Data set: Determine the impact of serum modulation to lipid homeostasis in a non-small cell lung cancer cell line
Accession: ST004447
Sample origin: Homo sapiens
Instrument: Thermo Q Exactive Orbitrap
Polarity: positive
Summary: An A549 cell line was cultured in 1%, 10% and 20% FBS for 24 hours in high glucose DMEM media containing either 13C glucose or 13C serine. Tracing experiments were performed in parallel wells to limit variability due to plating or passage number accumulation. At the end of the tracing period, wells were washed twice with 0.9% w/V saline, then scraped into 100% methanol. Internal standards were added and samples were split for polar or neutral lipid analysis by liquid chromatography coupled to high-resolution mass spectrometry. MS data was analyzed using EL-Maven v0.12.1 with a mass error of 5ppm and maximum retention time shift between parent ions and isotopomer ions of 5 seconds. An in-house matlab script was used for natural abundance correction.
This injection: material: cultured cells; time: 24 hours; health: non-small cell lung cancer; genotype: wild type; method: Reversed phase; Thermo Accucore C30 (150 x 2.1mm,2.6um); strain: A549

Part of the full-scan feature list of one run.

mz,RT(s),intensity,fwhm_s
290.159,131,1.1e6,23
573.252,131,4.5e6,25
589.226,131,2.9e6,31
325.125,131,2.6e6,27
295.115,132,1.1e6,20
323.146,134,1.2e6,19
258.110,134,1.4e6,24
274.165,134,1.2e6,23
261.120,135,2.5e6,24
318.191,135,2.2e6,26
381.188,135,1.0e6,22
334.186,136,1.5e6,26
376.233,136,1.1e6,32
325.162,136,1.0e6,23
362.217,142,2.2e6,34
336.201,142,1.2e6,32
378.212,148,2.0e6,40
399.141,149,1.1e6,35
274.274,159,1.6e6,38
304.300,179,3.5e6,52
332.331,241,6.0e6,57
315.174,284,1.3e6,45
487.356,286,1.1e6,46
496.340,364,1.1e6,51
360.362,383,1.3e6,56
515.387,460,2.2e6,44
524.371,576,2.0e6,35
543.418,689,1.9e6,26
209.080,774,1.2e6,13
803.543,775,6.0e6,11
798.587,775,4.5e6,10
436.341,775,4.8e6,15
391.284,776,2.9e7,14
413.265,776,1.3e7,16
429.239,777,3.4e6,16
573.250,782,3.0e6,2
702.213,828,1.1e6,48
368.425,835,1.2e6,65
326.341,857,1.4e6,10
298.310,860,1.1e6,10
312.326,861,1.8e7,10
573.251,890,3.1e6,2
325.125,890,1.3e6,236
326.341,892,1.6e6,8
774.281,892,1.4e6,8
776.232,894,1.1e6,24
884.544,904,2.0e6,7
338.341,914,1.1e7,65
360.323,914,1.6e6,69
340.357,922,2.1e6,8
851.251,946,1.2e6,11
850.251,947,1.5e6,12
679.448,947,1.5e6,6
680.522,960,5.8e6,10
706.538,968,5.2e6,11
429.372,971,2.7e6,6
791.307,975,1.2e6,5
675.543,976,7.0e6,9
688.540,980,1.5e6,10
695.563,980,1.5e6,11
678.506,981,3.3e6,10
691.550,981,2.4e6,10
689.543,981,2.0e6,10
690.546,981,1.6e6,10
699.576,981,1.6e6,10
681.516,981,1.4e6,9
687.536,981,1.4e6,9
703.589,981,1.3e6,10
686.533,981,1.2e6,10
807.563,986,1.0e6,15
701.559,988,1.1e7,8
710.615,988,9.2e6,8
723.585,988,1.5e6,21
924.269,989,1.8e6,9
717.565,989,4.3e6,20
707.532,989,4.1e6,19
721.578,989,2.5e6,20
713.552,989,2.2e6,20
727.599,989,2.1e6,20
725.592,989,1.7e6,20
731.612,989,1.4e6,20
711.545,989,1.2e6,20
715.559,990,3.5e6,20
531.407,994,1.7e6,14
757.627,997,1.3e6,20
753.614,997,1.3e6,19
751.607,997,1.0e6,18
704.522,1000,5.2e6,21
712.549,1000,1.5e6,21
714.555,1001,2.1e6,21
677.558,1005,1.2e6,8
735.554,1005,1.1e6,23
732.544,1005,1.2e6,32
855.652,1006,2.2e6,6
733.548,1006,6.7e6,27
743.581,1006,3.6e6,24
739.567,1006,1.5e6,22
740.571,1006,1.3e6,26
730.538,1007,6.1e6,30
747.594,1007,2.8e6,25
